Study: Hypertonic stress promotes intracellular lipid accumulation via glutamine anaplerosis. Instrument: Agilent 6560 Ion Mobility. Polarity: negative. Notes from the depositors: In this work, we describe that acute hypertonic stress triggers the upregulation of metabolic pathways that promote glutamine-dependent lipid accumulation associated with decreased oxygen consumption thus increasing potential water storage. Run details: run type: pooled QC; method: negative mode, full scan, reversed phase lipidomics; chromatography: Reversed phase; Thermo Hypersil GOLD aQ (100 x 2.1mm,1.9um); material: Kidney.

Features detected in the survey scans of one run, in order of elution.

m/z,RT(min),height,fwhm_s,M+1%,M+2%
915.0564,8.85,8.2e3,247,-,-
775.0444,8.87,9.7e3,327,-,-
357.1908,8.87,8.3e3,28,-,-
403.1968,8.87,7.8e3,12,-,-
834.5504,8.89,1.4e4,24,-,-
629.0311,8.89,1.1e4,213,-,-
747.0433,8.89,9.2e3,205,-,-
818.5546,8.89,9.0e3,25,-,-
917.0567,8.89,7.9e3,209,-,-
427.0162,8.90,1.0e4,157,-,-
260.9974,8.90,7.8e3,18,-,-
219.0040,8.92,8.8e3,18,-,-
349.0095,8.94,1.0e4,11,-,-
493.0217,8.94,1.0e4,204,-,-
287.0008,8.95,1.1e4,18,-,-
441.0134,8.95,9.5e3,153,-,-
869.0544,8.95,8.7e3,38,-,-
218.9881,8.95,8.0e3,16,-,-
337.0078,8.97,9.6e3,11,-,-
313.0070,9.00,1.1e4,68,-,-
273.0085,9.00,9.6e3,27,-,-
649.0328,9.00,9.4e3,329,-,-
267.0004,9.00,9.2e3,14,-,-
325.0037,9.02,9.7e3,29,-,-
267.0060,9.02,9.6e3,18,-,-
266.9880,9.02,8.5e3,18,-,-
301.0035,9.04,1.1e4,10,-,-
387.0149,9.04,1.1e4,244,-,-
315.0038,9.04,1.0e4,11,-,-
297.0031,9.04,1.0e4,9,-,-
489.0184,9.04,9.6e3,58,-,-
281.0009,9.05,1.4e4,114,-,-
254.9883,9.05,1.1e4,18,-,-
343.0070,9.05,9.3e3,119,-,-
255.0050,9.05,9.0e3,5,-,-
251.0043,9.05,8.5e3,38,-,-
465.4314,9.07,1.8e4,30,36,-
287.0020,9.07,1.2e4,17,-,-
321.0082,9.07,1.1e4,236,-,-
305.0077,9.07,1.1e4,30,-,-
369.0327,9.07,8.4e3,6,-,-
242.9877,9.10,1.2e4,29,-,-
218.9991,9.12,1.0e4,10,-,-
624.4244,9.15,2.2e4,9,41,-
244.9951,9.15,9.2e3,7,-,-
747.0465,9.15,7.9e3,15,-,-
241.0062,9.17,1.3e4,39,-,-
298.9964,9.17,1.1e4,9,-,-
305.0210,9.17,1.0e4,7,-,-
830.5952,9.19,8.9e3,20,-,-
286.9988,9.20,1.4e4,21,-,-
280.9984,9.22,1.2e4,7,-,-
335.0063,9.22,1.1e4,70,-,-
254.9876,9.24,1.1e4,9,-,-
677.4336,9.25,1.3e4,8,59,-
369.3013,9.25,1.2e4,11,-,-
335.2957,9.27,2.6e4,8,27,-
267.0063,9.29,9.6e3,8,-,-
166.9941,9.29,8.0e3,84,-,-
536.3723,9.30,1.5e4,8,37,-
276.9977,9.30,1.3e4,56,-,-
311.0055,9.30,9.0e3,111,-,-
369.0052,9.32,1.4e4,31,-,-
274.9990,9.32,1.1e4,110,-,-
501.0228,9.32,1.1e4,41,-,-
813.5974,9.32,1.1e4,9,-,-
154.9930,9.32,8.0e3,40,-,-
829.5930,9.34,1.7e4,10,-,-
333.0095,9.34,1.2e4,65,-,-
369.0025,9.34,1.1e4,11,-,-
321.0062,9.34,1.1e4,24,-,-
228.9912,9.34,9.2e3,172,-,-
381.0095,9.35,1.2e4,282,-,-
345.0086,9.35,1.1e4,322,-,-
403.0124,9.35,1.0e4,83,-,-
427.0160,9.35,1.0e4,48,-,-
347.0082,9.35,9.4e3,96,-,-
261.0012,9.35,8.6e3,26,-,-
170.9877,9.35,8.3e3,329,-,-
235.0004,9.35,8.2e3,22,-,-
562.3881,9.37,1.3e4,17,-,-
192.9910,9.37,1.3e4,323,-,-
365.0121,9.37,1.1e4,137,-,-
459.0181,9.37,1.1e4,245,-,-
216.9919,9.37,1.0e4,223,-,-
295.0040,9.37,1.0e4,59,-,-
243.0050,9.37,8.0e3,29,-,-
355.0133,9.39,1.5e4,213,-,-
269.0019,9.39,1.4e4,153,-,-
303.0036,9.39,1.1e4,92,-,-
305.0066,9.39,1.0e4,19,-,-
222.9990,9.39,9.1e3,228,-,-
323.0100,9.40,1.6e4,324,-,-
369.0345,9.40,8.6e3,16,-,-
379.0102,9.42,1.2e4,192,-,-
337.0082,9.42,1.2e4,28,-,-
451.0164,9.42,1.1e4,281,-,-
297.0019,9.42,1.1e4,48,-,-
407.0111,9.42,1.0e4,51,-,-
264.9912,9.44,1.2e4,91,-,-
285.0011,9.44,1.2e4,218,-,-
162.9829,9.44,1.1e4,38,-,-
245.0023,9.44,1.0e4,19,-,-
283.0010,9.44,1.0e4,18,-,-
836.5649,9.44,1.0e4,15,58,-
327.0035,9.44,9.7e3,44,-,-
244.9846,9.44,9.1e3,14,-,-
820.5693,9.45,1.0e4,13,-,-
263.0031,9.45,9.9e3,70,-,-
603.0312,9.47,1.1e4,144,-,-
315.0076,9.47,1.0e4,9,-,-
399.0122,9.49,1.4e4,322,-,-
413.0132,9.49,1.3e4,57,-,-
507.0219,9.49,1.0e4,156,-,-
1144.9268,9.49,9.3e3,143,-,-
905.0554,9.49,8.1e3,319,-,-
541.0257,9.50,1.1e4,267,-,-
158.9769,9.50,1.1e4,4,-,-
573.0279,9.50,1.1e4,327,-,-
711.0383,9.50,1.0e4,322,-,-
765.0441,9.50,1.0e4,321,-,-
811.0484,9.50,9.2e3,295,-,-
869.0525,9.50,8.8e3,114,-,-
851.0514,9.50,8.5e3,322,-,-
945.0590,9.50,8.1e3,246,-,-
495.4414,9.52,1.7e4,17,-,-
497.0216,9.52,1.3e4,224,-,-
449.0160,9.52,1.2e4,323,-,-
479.4464,9.52,1.1e4,10,-,-
609.0304,9.52,1.1e4,309,-,-
719.0405,9.52,1.0e4,323,-,-
783.0458,9.52,9.8e3,245,-,-
743.0413,9.52,9.8e3,321,-,-
771.0447,9.52,9.4e3,322,-,-
761.0435,9.52,9.3e3,324,-,-
777.0446,9.52,9.3e3,318,-,-
819.0483,9.52,9.3e3,324,-,-
749.0438,9.52,9.2e3,328,-,-
929.0584,9.52,9.1e3,251,-,-
809.0471,9.52,9.0e3,197,-,-
859.0517,9.52,8.7e3,244,-,-
889.0548,9.52,8.7e3,240,-,-
921.0569,9.52,8.5e3,318,-,-
229.0079,9.52,8.2e3,143,-,-
943.0598,9.52,8.0e3,318,-,-
863.5837,9.52,7.9e3,12,-,-
453.3947,9.52,7.8e3,40,-,-
1033.0670,9.52,7.7e3,241,-,-
173.0453,9.53,1.2e4,13,-,-
139.0068,9.53,1.2e4,10,-,-
627.0309,9.53,1.2e4,321,-,-
683.0371,9.53,1.1e4,330,-,-
605.0302,9.53,1.1e4,326,-,-
461.0189,9.53,1.1e4,177,-,-
639.0347,9.53,1.0e4,321,-,-
373.1864,9.53,1.0e4,13,-,-
567.0248,9.53,1.0e4,282,-,-
657.0359,9.53,1.0e4,326,-,-
637.0327,9.53,9.9e3,262,72,-
793.0464,9.53,9.8e3,247,-,-
779.0456,9.53,9.7e3,275,-,-
593.5142,9.53,9.7e3,24,-,-
801.0470,9.53,9.6e3,320,-,-
827.0493,9.53,9.4e3,241,-,-
681.0359,9.53,9.4e3,334,-,-
357.1900,9.53,9.3e3,29,-,-
699.0386,9.53,9.3e3,242,-,-
983.0625,9.53,9.2e3,242,-,-
415.2327,9.53,9.2e3,22,-,-
717.0411,9.53,9.1e3,325,-,-
847.0512,9.53,8.8e3,322,-,-
813.0493,9.53,8.6e3,203,-,-
885.0542,9.53,8.6e3,158,-,-
937.0580,9.53,8.5e3,263,-,-
881.0546,9.53,8.5e3,321,-,-
849.0520,9.53,8.4e3,107,-,-
941.0594,9.53,8.2e3,245,-,-
565.5182,9.53,8.0e3,22,-,-
925.0584,9.53,7.9e3,231,-,-
959.0609,9.53,7.9e3,315,-,-
907.0564,9.53,7.7e3,330,-,-
185.0280,9.55,2.5e4,7,-,-
865.5026,9.55,2.3e4,9,52,-
459.2287,9.55,1.3e4,11,-,-
483.0185,9.55,1.3e4,240,-,-
265.1480,9.55,1.2e4,6,-,-
431.2277,9.55,1.1e4,12,-,-
545.0238,9.55,1.1e4,317,-,-
619.0307,9.55,1.1e4,240,-,-
387.2018,9.55,1.1e4,15,-,-
549.0229,9.55,1.1e4,327,-,-
691.0369,9.55,1.1e4,280,-,-
733.0412,9.55,1.1e4,319,-,-
617.0302,9.55,1.1e4,318,-,-
725.0400,9.55,1.1e4,165,-,-
737.0420,9.55,1.1e4,200,-,-
535.0221,9.55,1.0e4,236,-,-
723.0404,9.55,1.0e4,142,-,-
553.4809,9.55,1.0e4,12,-,-
715.0404,9.55,1.0e4,278,-,-
821.0485,9.55,1.0e4,240,-,-
345.1556,9.55,1.0e4,10,-,-
669.0357,9.55,1.0e4,318,-,-
705.0392,9.55,9.8e3,321,-,-
523.4723,9.55,9.4e3,38,-,-
875.0534,9.55,9.0e3,134,-,-
833.0499,9.55,9.0e3,317,-,-
778.5033,9.55,8.9e3,13,-,-
445.2430,9.55,8.9e3,9,-,-
843.0507,9.55,8.9e3,319,-,-
863.0535,9.55,8.7e3,242,-,-
845.0509,9.55,8.7e3,103,-,-
839.0501,9.55,8.6e3,321,-,-
903.0562,9.55,8.4e3,318,-,-
199.0040,9.55,8.2e3,7,-,-
475.2545,9.55,8.0e3,8,-,-
567.4988,9.55,7.8e3,6,-,-
415.1960,9.55,7.7e3,8,-,-
287.1168,9.55,7.7e3,12,-,-
1270.7601,9.57,2.0e4,6,76,-
1253.7700,9.57,1.6e4,6,89,45
846.5864,9.57,1.2e4,14,61,-
917.5393,9.57,1.2e4,7,-,-
489.2722,9.57,1.2e4,11,-,-
513.0219,9.57,1.1e4,333,-,-
623.0324,9.57,1.1e4,319,-,-
589.0303,9.57,1.1e4,130,-,-
575.0286,9.57,1.1e4,324,-,-
707.0390,9.57,1.1e4,236,-,-
635.0328,9.57,1.1e4,277,-,-
671.0371,9.57,1.0e4,145,-,-
633.0326,9.57,1.0e4,243,-,-
697.0385,9.57,1.0e4,242,-,-
653.0356,9.57,1.0e4,324,-,-
621.0333,9.57,1.0e4,125,-,-
127.0401,9.57,1.0e4,14,-,-
521.0224,9.57,9.9e3,127,-,-
397.2069,9.57,9.6e3,6,-,-
835.0499,9.57,9.6e3,316,-,-
789.0455,9.57,9.6e3,319,82,-
729.0408,9.57,9.6e3,323,-,-
731.0413,9.57,9.6e3,321,-,-
345.0127,9.57,9.5e3,6,-,-
787.0459,9.57,9.4e3,322,-,-
666.5114,9.57,9.2e3,47,-,-
829.0501,9.57,9.2e3,304,-,-
817.0491,9.57,9.2e3,319,-,-
231.0870,9.57,9.1e3,10,-,-
795.0464,9.57,9.1e3,318,-,-
879.0540,9.57,8.8e3,242,-,-
461.2378,9.57,8.8e3,10,-,-
939.0597,9.57,8.5e3,245,-,-
867.0531,9.57,8.5e3,284,-,-
897.0560,9.57,8.3e3,309,-,-
299.1496,9.57,8.2e3,28,-,-
762.5093,9.57,7.8e3,13,-,-
185.0817,9.58,1.2e4,22,-,-
577.0271,9.58,1.2e4,331,-,-
659.0341,9.58,1.1e4,324,-,-
411.0136,9.58,1.1e4,131,-,-
581.0259,9.58,1.1e4,321,-,-
677.0353,9.58,1.1e4,95,-,-
523.0223,9.58,1.1e4,94,-,-
629.0313,9.58,1.1e4,119,-,-
663.0336,9.58,1.1e4,318,-,-
651.0337,9.58,1.1e4,149,-,-
679.0354,9.58,1.0e4,233,-,-
571.0278,9.58,1.0e4,318,-,-
759.0420,9.58,9.9e3,252,-,-
773.0436,9.58,9.9e3,326,-,-
767.0455,9.58,9.6e3,320,-,-
685.0383,9.58,9.6e3,327,-,-
403.1966,9.58,9.3e3,11,-,-
807.0474,9.58,9.2e3,318,-,-
973.0620,9.58,7.9e3,246,-,-
953.0600,9.58,7.7e3,227,-,-
431.0142,9.60,1.2e4,76,-,-
276.9942,9.60,1.2e4,4,-,-
533.0235,9.60,1.1e4,277,-,-
457.0170,9.60,1.1e4,109,-,-
593.0302,9.60,1.1e4,320,-,-
673.0362,9.60,1.1e4,330,-,-
555.0242,9.60,1.0e4,116,-,-
721.0413,9.60,1.0e4,322,-,-
553.0257,9.60,1.0e4,133,-,-
709.0373,9.60,1.0e4,230,-,-
769.0442,9.60,1.0e4,320,-,-
409.0114,9.60,9.8e3,90,-,-
727.0391,9.60,9.7e3,321,-,-
667.0354,9.60,9.5e3,210,-,-
853.0513,9.60,9.2e3,318,-,-
781.0459,9.60,9.2e3,320,-,-
799.0484,9.60,9.2e3,239,-,-
899.0560,9.60,8.8e3,239,-,-
871.0526,9.60,8.4e3,318,-,-
873.0528,9.60,8.3e3,242,-,-
911.0570,9.60,7.9e3,239,-,-
1003.0650,9.60,7.9e3,242,-,-
919.0570,9.60,7.9e3,243,-,-
947.0594,9.60,7.7e3,318,-,-
557.0271,9.62,1.1e4,206,-,-
525.0247,9.62,1.1e4,219,-,-
327.0055,9.62,1.0e4,15,-,-
797.0473,9.62,9.7e3,242,-,-
763.0437,9.62,9.5e3,241,-,-
158.9768,9.62,9.4e3,5,-,-
735.0427,9.62,9.4e3,115,-,-
266.9998,9.62,9.0e3,13,-,-
805.0467,9.62,9.0e3,320,-,-
927.0586,9.62,8.4e3,240,-,-
891.0546,9.62,8.4e3,318,-,-
661.0347,9.63,1.1e4,322,-,-
587.0276,9.63,1.0e4,136,-,-
695.0361,9.63,1.0e4,340,-,-
335.0040,9.63,1.0e4,8,-,-
244.9973,9.63,9.9e3,9,-,-
254.9980,9.63,9.4e3,8,-,-
909.0565,9.63,8.6e3,261,-,-
279.0013,9.63,8.0e3,5,-,-
401.0099,9.65,1.4e4,111,-,-
625.0325,9.65,1.1e4,317,-,-
675.0367,9.65,1.1e4,310,-,-
755.0427,9.65,1.0e4,253,-,-
265.0091,9.65,8.9e3,64,-,-
831.0509,9.65,8.3e3,130,-,-
250.9948,9.67,1.0e4,9,-,-
855.0514,9.67,8.5e3,323,-,-
207.0050,9.67,8.3e3,36,-,-
433.0146,9.68,1.4e4,322,-,-
254.9881,9.68,1.1e4,30,-,-
443.0173,9.68,1.1e4,100,-,-
539.0258,9.68,9.4e3,89,-,-
235.0003,9.68,8.8e3,89,-,-
242.9894,9.70,1.1e4,21,-,-
304.9973,9.70,1.1e4,14,-,-
244.9846,9.70,9.7e3,5,-,-
245.0030,9.70,9.4e3,5,-,-
214.9951,9.72,9.7e3,126,-,-
273.0086,9.73,1.1e4,13,-,-
335.0068,9.73,1.0e4,23,-,-
791.4867,9.75,2.4e4,19,50,-
239.0594,9.75,1.4e4,9,-,-
165.0411,9.75,9.9e3,6,-,-
387.0146,9.77,1.2e4,42,-,-
303.0058,9.77,1.0e4,13,-,-
315.0069,9.77,1.0e4,28,-,-
343.0057,9.78,1.1e4,102,-,-
220.9852,9.78,9.9e3,211,-,-
218.9983,9.78,9.2e3,16,-,-
808.5358,9.78,8.7e3,17,-,-
260.9961,9.80,7.7e3,7,-,-
283.0046,9.82,1.1e4,50,-,-
754.5030,9.83,1.4e4,8,-,-
231.0044,9.83,1.1e4,89,-,-
327.0025,9.83,9.8e3,31,-,-
279.0034,9.83,9.4e3,34,-,-
411.0166,9.83,8.9e3,13,-,-
286.9996,9.85,1.3e4,31,-,-
369.0342,9.85,8.1e3,11,-,-
738.5079,9.87,1.1e4,6,-,-
379.0124,9.87,9.0e3,5,-,-
617.0270,9.88,8.1e3,8,-,-
261.0025,9.88,7.8e3,6,-,-
359.0069,9.92,1.0e4,11,-,-
251.0035,9.93,8.3e3,24,-,-
173.0452,9.95,8.2e3,14,-,-
820.5693,9.98,1.5e4,16,50,-
383.0122,10.07,1.4e4,273,-,-
818.5526,10.07,1.2e4,13,45,-
299.0021,10.07,1.2e4,113,-,-
846.5854,10.08,1.6e4,20,54,-
242.9878,10.08,1.2e4,22,-,-
425.0134,10.08,1.0e4,181,-,-
401.0097,10.10,1.5e4,66,-,-
717.5144,10.10,1.4e4,6,48,-
469.0199,10.10,1.3e4,165,-,-
817.5025,10.12,1.9e4,17,52,-
844.5732,10.12,9.3e3,53,-,-
266.9877,10.12,9.2e3,17,-,-
862.5807,10.13,2.5e4,25,53,19
329.0057,10.13,1.2e4,181,-,-
260.9980,10.13,9.3e3,15,-,-
335.0038,10.15,1.2e4,18,-,-
381.0088,10.17,1.2e4,64,-,-
307.0037,10.18,1.5e4,342,-,-
369.0028,10.18,1.4e4,22,-,-
387.0153,10.18,1.3e4,63,-,-
218.9882,10.18,9.2e3,107,-,-
754.5032,10.18,8.4e3,10,-,-
758.5327,10.18,7.9e3,21,-,-
224.9987,10.20,1.2e4,275,-,-
180.9908,10.20,1.1e4,239,-,-
243.0045,10.20,8.0e3,22,-,-
879.5030,10.22,1.3e4,8,50,-
387.0117,10.23,1.1e4,11,-,-
251.0005,10.23,1.0e4,16,-,-
577.5197,10.23,8.1e3,11,-,-
357.0050,10.25,1.3e4,323,-,-
867.5177,10.25,8.9e3,12,63,-
311.2957,10.26,2.5e4,7,-,-
